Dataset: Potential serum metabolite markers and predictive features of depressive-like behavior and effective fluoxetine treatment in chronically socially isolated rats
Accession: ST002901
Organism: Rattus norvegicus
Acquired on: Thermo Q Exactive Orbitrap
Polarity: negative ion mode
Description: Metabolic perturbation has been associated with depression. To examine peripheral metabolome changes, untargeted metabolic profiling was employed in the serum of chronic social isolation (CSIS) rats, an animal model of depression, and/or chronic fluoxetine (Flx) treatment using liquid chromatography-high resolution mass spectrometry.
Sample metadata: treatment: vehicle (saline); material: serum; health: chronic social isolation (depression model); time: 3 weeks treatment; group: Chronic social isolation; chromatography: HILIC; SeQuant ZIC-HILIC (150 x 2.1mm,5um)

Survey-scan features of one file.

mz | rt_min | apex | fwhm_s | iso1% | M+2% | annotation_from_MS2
342.1404 | 10.08 | 1.1e6 | 13 | - | - |
225.0621 | 10.13 | 2.7e8 | 13 | 8 | 2 |
179.0570 | 10.13 | 1.9e8 | 13 | 7 | 1 |
71.0139 | 10.13 | 2.3e7 | 13 | 3 | - |
113.0258 | 10.13 | 2.3e7 | 13 | 5 | 1 |
161.0466 | 10.13 | 2.2e7 | 13 | 7 | 3 |
119.0362 | 10.13 | 2.2e7 | 13 | 4 | 1 |
101.0254 | 10.13 | 1.6e7 | 13 | 4 | 1 |
143.0360 | 10.13 | 1.3e7 | 13 | 6 | 1 |
269.0877 | 10.13 | 6.8e6 | 16 | 10 | 1 |
87.0093 | 10.13 | 4.9e6 | 23 | 3 | 2 |
131.0361 | 10.13 | 4.6e6 | 13 | 5 | - |
149.0465 | 10.13 | 4.0e6 | 19 | 6 | - |
359.1194 | 10.13 | 2.5e6 | 10 | - | - |
85.0299 | 10.13 | 2.4e6 | 13 | 3 | - |
182.0467 | 10.13 | 1.3e6 | 13 | - | - |
95.0146 | 10.13 | 1.1e6 | 13 | - | - |
165.0412 | 10.13 | 1.0e6 | 13 | - | - |
125.0256 | 10.13 | 9.7e5 | 13 | - | - |
92.0351 | 10.13 | 8.3e5 | 26 | - | - |
75.0089 | 10.13 | 7.1e5 | 13 | - | - |
342.0828 | 10.13 | 6.4e5 | 16 | - | - |
89.0251 | 10.18 | 6.4e7 | 22 | 5 | 1 |
242.0521 | 10.18 | 1.2e6 | 26 | - | - |
294.1192 | 10.18 | 7.2e5 | 13 | - | - |
177.0413 | 10.18 | 5.7e5 | 42 | 6 | - |
275.0539 | 10.24 | 1.9e6 | 13 | 7 | 30 |
207.0515 | 10.24 | 1.4e6 | 49 | 8 | - |
114.0573 | 10.24 | 1.0e6 | 13 | - | - |
239.0774 | 10.24 | 8.9e5 | 19 | - | - |
105.0205 | 10.24 | 7.4e5 | 23 | - | - |
212.0241 | 10.24 | 7.3e5 | 13 | - | - |
103.0411 | 10.24 | 6.4e5 | 108 | - | - |
315.0934 | 10.24 | 5.6e5 | 19 | 11 | - |
135.0312 | 10.29 | 1.3e7 | 20 | 4 | 1 |
91.0043 | 10.29 | 1.9e6 | 42 | - | - |
133.0155 | 10.29 | 1.8e6 | 16 | 5 | - |
149.9955 | 10.29 | 6.3e5 | 43 | 6 | - |
231.9319 | 10.46 | 2.6e6 | 23 | - | - |
132.8690 | 10.46 | 1.0e6 | 17 | - | - |
160.8430 | 10.46 | 9.9e5 | 13 | 3 | 90 |
71.0138 | 10.46 | 7.9e5 | 20 | - | - |
134.8662 | 10.46 | 7.5e5 | 13 | - | - |
92.0351 | 10.51 | 6.6e5 | 20 | - | - |
243.9680 | 10.57 | 1.8e6 | 13 | - | - |
100.9346 | 10.57 | 1.5e6 | 13 | - | - |
144.9245 | 10.57 | 1.1e6 | 13 | - | - |
115.9220 | 10.57 | 9.9e5 | 13 | - | - |
116.9299 | 10.57 | 9.6e5 | 16 | - | - |
134.8959 | 10.57 | 7.5e5 | 10 | - | - |
289.9734 | 10.57 | 6.6e5 | 13 | - | - |
103.0411 | 10.57 | 5.9e5 | 53 | - | - |
206.1039 | 10.73 | 3.7e6 | 13 | 8 | - |
146.0834 | 10.78 | 8.6e5 | 13 | - | - |
457.9875 | 10.78 | 7.8e5 | 10 | - | - |
290.0647 | 10.78 | 6.8e5 | 13 | - | - |
541.9485 | 10.78 | 6.5e5 | 13 | - | - |
128.9609 | 10.84 | 8.6e7 | 13 | 2 | 8 |
296.8823 | 10.84 | 1.2e7 | 13 | 4 | 22 |
380.8439 | 10.84 | 1.1e7 | 13 | 6 | 28 |
464.8050 | 10.84 | 8.0e6 | 13 | 6 | 34 |
212.9215 | 10.84 | 6.2e6 | 13 | 4 | 14 |
548.7662 | 10.84 | 6.0e6 | 13 | 8 | 43 |
632.7282 | 10.84 | 3.7e6 | 13 | 10 | 51 |
716.6898 | 10.84 | 2.3e6 | 13 | 18 | 59 |
800.6513 | 10.84 | 1.5e6 | 13 | - | - |
802.6500 | 10.84 | 1.2e6 | 13 | 13 | 22 |
172.9865 | 10.84 | 1.1e6 | 16 | 4 | 6 |
91.0043 | 10.89 | 2.0e6 | 39 | - | - |
90.0285 | 11.06 | 1.3e6 | 20 | - | - |
149.9955 | 11.12 | 5.5e5 | 36 | - | - |
124.0086 | 11.17 | 1.7e8 | 13 | 2 | 4 |
249.0222 | 11.17 | 1.0e7 | 13 | - | - |
125.0079 | 11.17 | 1.2e6 | 13 | - | - |
79.9576 | 11.17 | 1.1e6 | 10 | - | - |
271.0039 | 11.17 | 1.0e6 | 13 | - | - |
191.9956 | 11.17 | 6.5e5 | 13 | - | - |
125.0056 | 11.17 | 6.3e5 | 13 | - | - |
89.0250 | 11.22 | 4.5e7 | 26 | 4 | - |
466.1233 | 11.22 | 3.7e6 | 13 | - | - |
217.1197 | 11.22 | 1.2e6 | 13 | - | - |
341.1087 | 11.22 | 8.6e5 | 10 | - | - |
231.9319 | 11.22 | 7.6e5 | 20 | - | - |
477.1457 | 11.22 | 5.5e5 | 10 | - | - |
135.0312 | 11.28 | 1.1e7 | 13 | 4 | 1 |
165.0413 | 11.28 | 2.8e6 | 13 | 5 | - |
387.1143 | 11.28 | 2.7e6 | 10 | 15 | - |
87.0093 | 11.28 | 1.7e6 | 42 | - | - |
133.0154 | 11.28 | 9.2e5 | 16 | - | - |
149.0465 | 11.28 | 7.5e5 | 13 | 6 | - |
61.9882 | 11.28 | 5.8e5 | 13 | - | - |
118.0524 | 11.33 | 8.1e7 | 10 | 5 | - |
123.0628 | 11.33 | 3.3e6 | 10 | - | - |
195.0516 | 11.33 | 2.6e6 | 16 | 7 | - | C6H11O7-
186.0391 | 11.33 | 2.2e6 | 13 | 5 | - |
91.0043 | 11.33 | 1.8e6 | 26 | - | - |
92.0351 | 11.33 | 6.9e5 | 65 | - | - |
130.0634 | 11.39 | 1.8e7 | 10 | - | - |
173.0939 | 11.39 | 9.9e6 | 13 | 8 | - |
198.0502 | 11.44 | 1.0e7 | 13 | - | - |
88.0410 | 11.44 | 8.5e6 | 16 | 1 | - |
89.0250 | 11.49 | 3.6e7 | 16 | 3 | - |
112.9870 | 11.55 | 1.9e8 | 29 | 2 | 1 |
316.9478 | 11.55 | 4.9e7 | 26 | 6 | 2 |
248.9606 | 11.55 | 4.4e7 | 26 | 5 | 1 |
384.9355 | 11.55 | 4.0e7 | 26 | 7 | 2 |
452.9230 | 11.55 | 3.8e7 | 26 | 7 | 3 |
180.9739 | 11.55 | 3.1e7 | 26 | 3 | 1 |
520.9101 | 11.55 | 3.1e7 | 23 | 9 | 3 |
588.8978 | 11.55 | 2.9e7 | 23 | 10 | 3 |
656.8854 | 11.55 | 2.3e7 | 23 | 11 | - |
724.8730 | 11.55 | 1.9e7 | 20 | 12 | - |
792.8605 | 11.55 | 1.2e7 | 20 | 13 | - |
690.8792 | 11.55 | 7.1e6 | 20 | - | - |
758.8667 | 11.55 | 6.2e6 | 13 | - | - |
622.8916 | 11.55 | 5.4e6 | 16 | 10 | - |
860.8478 | 11.55 | 3.7e6 | 20 | - | - |
657.3869 | 11.55 | 1.7e6 | 16 | 10 | - |
691.3806 | 11.55 | 1.7e6 | 16 | 11 | - |
793.3625 | 11.55 | 1.7e6 | 13 | 93 | - |
759.3685 | 11.55 | 1.5e6 | 16 | - | - |
65.4352 | 11.55 | 1.4e6 | 16 | - | - |
623.3934 | 11.55 | 1.2e6 | 16 | 44 | - |
72.9897 | 11.55 | 1.1e6 | 13 | - | - |
466.9380 | 11.55 | 9.2e5 | 26 | 9 | - |
602.9131 | 11.55 | 9.1e5 | 26 | 16 | - |
697.8868 | 11.55 | 8.2e5 | 13 | 12 | - |
731.8807 | 11.55 | 7.4e5 | 13 | 14 | - |
80.5443 | 11.55 | 7.3e5 | 13 | - | - |
670.9011 | 11.55 | 6.9e5 | 20 | - | - |
554.9038 | 11.55 | 6.5e5 | 13 | - | - |
663.8932 | 11.55 | 6.4e5 | 13 | - | - |
398.9508 | 11.55 | 6.2e5 | 26 | - | - |
765.8740 | 11.55 | 6.0e5 | 13 | - | - |
738.8879 | 11.55 | 5.5e5 | 20 | - | - |
534.9254 | 11.60 | 8.9e5 | 26 | 8 | - |
146.0469 | 11.71 | 9.3e6 | 10 | 5 | - |
236.0154 | 11.71 | 6.4e6 | 13 | - | - |
304.0025 | 11.71 | 4.4e6 | 10 | - | - |
168.0286 | 11.71 | 4.2e6 | 10 | - | - |
371.9898 | 11.71 | 2.9e6 | 10 | - | - |
214.0338 | 11.71 | 2.8e6 | 10 | - | - |
157.0127 | 11.71 | 2.4e6 | 36 | - | - |
439.9772 | 11.71 | 2.3e6 | 10 | - | - |
507.9645 | 11.71 | 2.3e6 | 13 | - | - |
643.9401 | 11.71 | 1.8e6 | 10 | - | - |
575.9522 | 11.71 | 1.6e6 | 13 | - | - |
711.9271 | 11.71 | 1.3e6 | 10 | - | - |
779.9149 | 11.71 | 9.9e5 | 10 | - | - |
112.9903 | 11.71 | 9.3e5 | 39 | - | - |
718.4004 | 11.71 | 8.0e5 | 10 | - | - |
786.3875 | 11.71 | 7.9e5 | 10 | - | - |
650.4130 | 11.71 | 6.2e5 | 13 | - | - |
91.0043 | 11.77 | 2.2e6 | 23 | - | - |
225.0620 | 11.93 | 4.3e6 | 13 | 8 | - |
484.9988 | 11.93 | 1.9e6 | 10 | - | - |
552.9858 | 11.93 | 1.4e6 | 13 | - | - |
213.0499 | 11.98 | 3.3e7 | 13 | 6 | - |
281.0365 | 11.98 | 8.1e6 | 13 | 8 | - |
349.0240 | 11.98 | 4.6e6 | 13 | 7 | - |
417.0114 | 11.98 | 2.5e6 | 13 | - | - |
145.0629 | 12.04 | 1.1e8 | 10 | 6 | 1 |
313.1130 | 12.04 | 1.2e7 | 10 | - | - |
128.0365 | 12.04 | 4.9e6 | 10 | 6 | - |
257.0756 | 12.04 | 1.2e6 | 13 | - | - |
146.0601 | 12.04 | 9.1e5 | 13 | - | - |
164.0398 | 12.09 | 1.9e6 | 13 | - | - |
104.0353 | 12.09 | 6.7e5 | 10 | - | - |
232.0263 | 12.09 | 6.0e5 | 13 | - | - |
89.0250 | 12.14 | 4.2e7 | 42 | 3 | - |
216.0493 | 12.14 | 6.4e5 | 16 | - | - |
104.0364 | 12.20 | 4.6e7 | 10 | 3 | 1 |
131.0474 | 12.20 | 1.8e7 | 13 | 4 | 1 |
172.0237 | 12.20 | 5.3e6 | 13 | 4 | - |
231.0601 | 12.20 | 3.9e6 | 10 | - | - |
74.0249 | 12.20 | 2.6e6 | 10 | - | - |
91.0043 | 12.20 | 2.0e6 | 26 | - | - |
258.0706 | 12.20 | 1.9e6 | 10 | - | - |
108.0436 | 12.20 | 1.6e6 | 10 | - | - |
113.0370 | 12.20 | 1.4e6 | 10 | - | - |
199.0343 | 12.20 | 1.3e6 | 13 | - | - |
193.0360 | 12.20 | 8.0e5 | 16 | 6 | - |
188.1048 | 12.20 | 7.7e5 | 10 | 6 | - |
114.0209 | 12.20 | 7.2e5 | 13 | - | - |
195.0516 | 12.25 | 2.2e6 | 16 | 6 | - |
74.0250 | 12.25 | 1.9e6 | 10 | - | - |
135.0312 | 12.25 | 1.5e6 | 16 | 4 | - |
148.0627 | 12.25 | 5.8e5 | 13 | - | - |
89.0250 | 12.31 | 3.8e7 | 23 | 3 | - |
137.0418 | 12.31 | 6.8e5 | 13 | - | - |
132.0314 | 12.36 | 3.5e6 | 13 | 4 | 1 |
92.0351 | 12.48 | 6.7e5 | 33 | - | - |
203.0681 | 12.64 | 7.7e5 | 13 | 8 | - |
91.0043 | 12.70 | 1.7e6 | 17 | - | - |
87.0094 | 12.70 | 1.4e6 | 20 | - | - |
89.0250 | 12.75 | 3.9e7 | 33 | 4 | - |
131.0838 | 12.75 | 2.7e7 | 13 | 6 | - |
174.0893 | 12.75 | 2.4e7 | 13 | 6 | - |
349.1840 | 12.75 | 2.4e6 | 13 | - | - |
242.0762 | 12.75 | 1.3e6 | 13 | 7 | - |
371.1659 | 12.75 | 8.2e5 | 13 | - | - |
165.0413 | 12.75 | 7.6e5 | 33 | - | - |
92.0351 | 12.75 | 6.9e5 | 30 | - | - |
87.0094 | 12.97 | 1.4e6 | 20 | - | - |
214.0494 | 13.03 | 2.9e6 | 13 | 5 | - |
274.1045 | 13.03 | 8.0e5 | 13 | 11 | - |
101.0254 | 13.03 | 5.4e5 | 53 | - | - |
91.0043 | 13.14 | 1.6e6 | 26 | - | - |
253.0501 | 13.36 | 1.1e6 | 13 | - | - |
89.0250 | 13.47 | 3.5e7 | 23 | - | - |
91.0043 | 13.91 | 1.9e6 | 40 | - | - |
87.0094 | 13.91 | 1.3e6 | 40 | - | - |
302.1011 | 13.97 | 1.4e7 | 13 | 9 | 2 | C9H21NO8P-
242.0803 | 13.97 | 5.0e6 | 13 | 7 | 1 |
89.0250 | 14.02 | 3.8e7 | 26 | 3 | - |
92.0351 | 14.02 | 7.3e5 | 46 | - | - |
87.0095 | 14.19 | 1.2e6 | 23 | - | - |
89.0252 | 14.30 | 3.2e7 | 13 | 4 | - |
92.0351 | 14.41 | 7.2e5 | 27 | - | - |
61.9883 | 14.57 | 5.5e5 | 20 | - | - |
89.0251 | 14.63 | 3.6e7 | 27 | - | - |
91.0043 | 14.63 | 1.9e6 | 43 | - | - |
61.9882 | 14.74 | 6.0e5 | 20 | - | - |
89.0250 | 14.85 | 3.6e7 | 36 | - | - |
91.0043 | 14.90 | 1.9e6 | 26 | - | - |
92.0351 | 14.90 | 7.2e5 | 20 | - | - |
87.0094 | 14.96 | 1.3e6 | 59 | - | - |
90.0284 | 15.07 | 1.1e6 | 10 | - | - |
92.0352 | 15.23 | 7.7e5 | 53 | - | - |
90.0284 | 15.28 | 1.1e6 | 20 | - | - |
158.9796 | 15.28 | 1.1e6 | 66 | 2 | 16 |
186.1256 | 15.34 | 6.6e5 | 13 | 8 | - |
89.0251 | 15.56 | 3.4e7 | 13 | - | - |
89.0251 | 15.73 | 3.4e7 | 17 | - | - |
160.8431 | 15.78 | 1.5e6 | 10 | 2 | 98 |
187.8618 | 15.84 | 6.1e5 | 16 | - | - |
160.8431 | 15.89 | 1.4e6 | 10 | 2 | 102 |
61.9883 | 15.89 | 7.1e5 | 26 | - | - |
112.9870 | 16.00 | 1.9e6 | 26 | - | - |
91.0043 | 16.00 | 1.8e6 | 56 | - | - |
87.0094 | 16.00 | 1.2e6 | 23 | - | - |
163.0742 | 16.05 | 1.1e6 | 20 | - | - |
92.0351 | 16.05 | 8.1e5 | 16 | - | - |
89.0250 | 16.11 | 3.9e7 | 26 | 3 | 1 |
103.0411 | 16.11 | 5.6e5 | 264 | - | - |
154.0634 | 16.16 | 4.1e7 | 13 | 7 | - |
163.0745 | 16.16 | 6.9e6 | 10 | - | - |
309.1316 | 16.16 | 9.4e5 | 13 | 14 | - | C12H17N6O4-
241.0921 | 16.49 | 5.6e5 | 16 | 7 | - |
173.1052 | 16.55 | 3.1e7 | 13 | 6 | - |
131.0838 | 16.55 | 9.7e6 | 13 | 5 | - |
91.0043 | 16.55 | 2.3e6 | 69 | - | - |
183.1134 | 16.55 | 1.9e6 | 13 | - | - |
90.0284 | 16.55 | 1.3e6 | 20 | - | - |
92.0351 | 16.55 | 8.2e5 | 33 | - | - |
156.0790 | 16.55 | 6.6e5 | 13 | 6 | - |
219.1103 | 16.55 | 6.5e5 | 13 | - | - |
168.0788 | 16.65 | 3.2e6 | 13 | 8 | - |
112.9871 | 16.76 | 1.7e6 | 17 | - | - |
90.0284 | 16.87 | 1.2e6 | 20 | - | - |
145.0994 | 16.93 | 4.2e6 | 13 | 6 | - |
112.9870 | 16.93 | 2.1e6 | 63 | - | - |
90.0284 | 17.10 | 1.3e6 | 26 | - | - |
92.0351 | 17.26 | 8.6e5 | 30 | - | - |
131.0838 | 17.26 | 7.4e5 | 13 | - | - |
89.0251 | 17.54 | 3.3e7 | 20 | 4 | - |
92.0352 | 17.59 | 8.0e5 | 16 | - | - |
91.0043 | 17.75 | 2.3e6 | 30 | - | - |
91.0043 | 18.03 | 2.4e6 | 72 | - | - |
307.1511 | 18.14 | 7.4e5 | 13 | 14 | 2 |
89.0250 | 18.20 | 3.7e7 | 26 | 3 | 1 |
112.9870 | 18.20 | 2.0e6 | 72 | - | - |
87.0094 | 18.20 | 1.2e6 | 23 | - | - |
92.0351 | 18.20 | 8.5e5 | 49 | - | - |
61.9883 | 18.20 | 5.5e5 | 40 | - | - |
87.0094 | 18.58 | 1.1e6 | 20 | - | - |
89.0250 | 18.69 | 3.5e7 | 26 | - | - |
87.0094 | 18.69 | 1.2e6 | 20 | - | - |
89.0250 | 19.02 | 3.3e7 | 13 | - | - |
89.0250 | 19.29 | 3.6e7 | 30 | 3 | 1 |
91.0043 | 19.35 | 2.1e6 | 16 | - | - |
92.0351 | 19.35 | 9.2e5 | 26 | - | - |
112.9870 | 19.51 | 1.9e6 | 119 | - | - |
87.0094 | 19.51 | 1.2e6 | 16 | - | - |
91.0043 | 19.57 | 2.2e6 | 16 | - | - |
92.0350 | 19.62 | 7.7e5 | 20 | - | - |
91.0043 | 19.67 | 2.5e6 | 53 | - | - |
89.0250 | 19.73 | 3.4e7 | 53 | - | - |
174.9569 | 20.11 | 4.2e6 | 36 | 3 | 1 |
91.0043 | 20.28 | 2.5e6 | 23 | - | - |
90.0283 | 20.28 | 1.1e6 | 20 | - | - |
92.0351 | 20.28 | 8.5e5 | 13 | - | - |
87.0094 | 20.39 | 1.1e6 | 33 | - | - |
89.0251 | 20.55 | 3.1e7 | 13 | 3 | - |
89.0250 | 20.83 | 3.3e7 | 27 | 3 | 1 |
91.0043 | 20.88 | 2.5e6 | 27 | - | - |
87.0094 | 20.88 | 1.1e6 | 17 | - | - |
90.0284 | 21.05 | 1.1e6 | 37 | - | - |
87.0094 | 21.21 | 1.1e6 | 27 | - | - |
91.0043 | 21.32 | 2.5e6 | 50 | - | - |
92.0351 | 21.38 | 8.9e5 | 66 | - | - |
89.0250 | 21.49 | 3.2e7 | 17 | - | - |
92.0351 | 21.66 | 8.8e5 | 13 | - | - |
89.0250 | 21.88 | 3.3e7 | 10 | 3 | - |
112.9870 | 21.88 | 1.8e6 | 50 | - | - |
87.0094 | 21.88 | 1.2e6 | 56 | - | - |
92.0351 | 21.88 | 8.9e5 | 30 | - | - |
89.0250 | 22.21 | 3.3e7 | 43 | - | - |
89.0250 | 22.59 | 3.2e7 | 16 | - | - |
87.0094 | 22.59 | 1.1e6 | 66 | - | - |
92.0351 | 22.59 | 8.9e5 | 26 | - | - |
91.0043 | 22.65 | 2.6e6 | 89 | 3 | - |
112.9870 | 22.65 | 1.8e6 | 63 | - | - |
162.8401 | 22.76 | 5.3e5 | 159 | - | - |
89.0250 | 22.92 | 3.2e7 | 20 | - | - |
146.9398 | 22.98 | 9.5e5 | 40 | 2 | 1 |
190.9293 | 23.03 | 2.2e6 | 40 | 2 | 1 |
91.0043 | 23.25 | 2.5e6 | 59 | - | - |
160.8430 | 23.31 | 6.3e5 | 73 | - | - |
162.8401 | 23.31 | 6.1e5 | 69 | 3 | - |
89.0250 | 23.36 | 3.2e7 | 40 | 3 | 1 |
92.0351 | 23.36 | 9.1e5 | 63 | - | - |
112.9870 | 23.80 | 1.7e6 | 66 | - | - |
90.0284 | 23.97 | 1.1e6 | 40 | - | - |
92.0351 | 24.13 | 8.7e5 | 30 | - | - |
89.0250 | 24.19 | 3.1e7 | 27 | - | - |
89.0250 | 24.30 | 3.1e7 | 13 | - | - |
91.0043 | 24.30 | 2.4e6 | 26 | - | - |
87.0094 | 24.30 | 1.1e6 | 56 | - | - |
90.0284 | 24.46 | 1.0e6 | 13 | - | - |
89.0250 | 24.68 | 3.1e7 | 36 | 3 | 1 |
92.0351 | 24.74 | 8.9e5 | 23 | - | - |
91.0043 | 24.90 | 2.0e6 | 30 | - | - |
90.0284 | 24.96 | 9.7e5 | 50 | - | - |
160.8430 | 24.96 | 6.8e5 | 83 | - | - |
162.8401 | 24.96 | 6.3e5 | 49 | - | - |
89.0250 | 25.12 | 2.9e7 | 43 | - | - |
91.0042 | 25.18 | 1.6e6 | 17 | - | - |
91.0043 | 25.29 | 2.0e6 | 43 | - | - |
92.0351 | 25.29 | 7.6e5 | 17 | - | - |
87.0094 | 25.34 | 9.7e5 | 23 | - | - |
61.9883 | 25.40 | 5.6e5 | 63 | - | - |
87.0094 | 25.62 | 9.6e5 | 10 | - | - |
61.9883 | 25.67 | 6.0e5 | 57 | - | - |
89.0250 | 25.90 | 2.7e7 | 33 | - | - |
87.0094 | 25.90 | 9.4e5 | 37 | - | - |
92.0351 | 25.90 | 7.1e5 | 17 | - | - |
112.9870 | 25.95 | 1.1e6 | 147 | - | - |
89.0251 | 26.23 | 2.5e7 | 20 | 3 | 1 |
160.8431 | 26.29 | 1.3e6 | 40 | - | - |
92.0351 | 26.34 | 7.0e5 | 20 | - | - |
162.8401 | 26.40 | 1.4e6 | 40 | - | - |
90.0284 | 26.62 | 8.4e5 | 27 | - | - |
89.0250 | 26.90 | 2.4e7 | 30 | - | - |
160.8431 | 26.90 | 2.2e6 | 34 | - | - |
162.8402 | 26.90 | 2.1e6 | 30 | - | - |
89.0252 | 27.01 | 2.3e7 | 17 | - | - |
92.0351 | 27.01 | 6.2e5 | 77 | - | - |
91.0043 | 27.07 | 1.5e6 | 67 | - | - |
160.8431 | 27.18 | 2.2e6 | 17 | 2 | 94 |
164.8370 | 27.18 | 6.5e5 | 141 | - | - |
189.8589 | 27.24 | 7.6e5 | 134 | - | - |
61.9882 | 27.24 | 5.3e5 | 50 | - | - |
90.0284 | 27.29 | 7.4e5 | 27 | - | - |
160.8431 | 27.41 | 2.0e6 | 37 | - | - |
87.0095 | 27.52 | 6.9e5 | 27 | - | - |
187.8618 | 27.69 | 1.3e6 | 124 | 3 | - |
91.0043 | 27.74 | 1.2e6 | 40 | - | - |
89.0251 | 27.80 | 2.1e7 | 23 | 3 | - |
160.8431 | 28.02 | 1.4e6 | 17 | - | - |
89.0250 | 28.19 | 1.9e7 | 30 | - | - |
61.9882 | 28.58 | 5.7e5 | 14 | - | - |
197.8086 | 28.64 | 8.1e5 | 95 | 2 | 47 |
91.0043 | 28.64 | 7.7e5 | 48 | - | - |
195.8115 | 28.64 | 6.2e5 | 84 | - | - |
61.9882 | 29.15 | 6.5e5 | 41 | - | - |
89.0250 | 29.37 | 1.2e7 | 59 | - | - |
89.0250 | 30.18 | 9.4e6 | 60 | - | - |
61.9883 | 31.06 | 8.2e5 | 18 | - | - |
89.0250 | 31.24 | 8.7e6 | 57 | 4 | - |
61.9883 | 31.78 | 9.7e5 | 18 | - | - |
61.9883 | 32.19 | 1.0e6 | 14 | - | - |
89.0250 | 32.25 | 7.4e6 | 53 | - | - |
61.9883 | 32.49 | 1.2e6 | 25 | - | - |
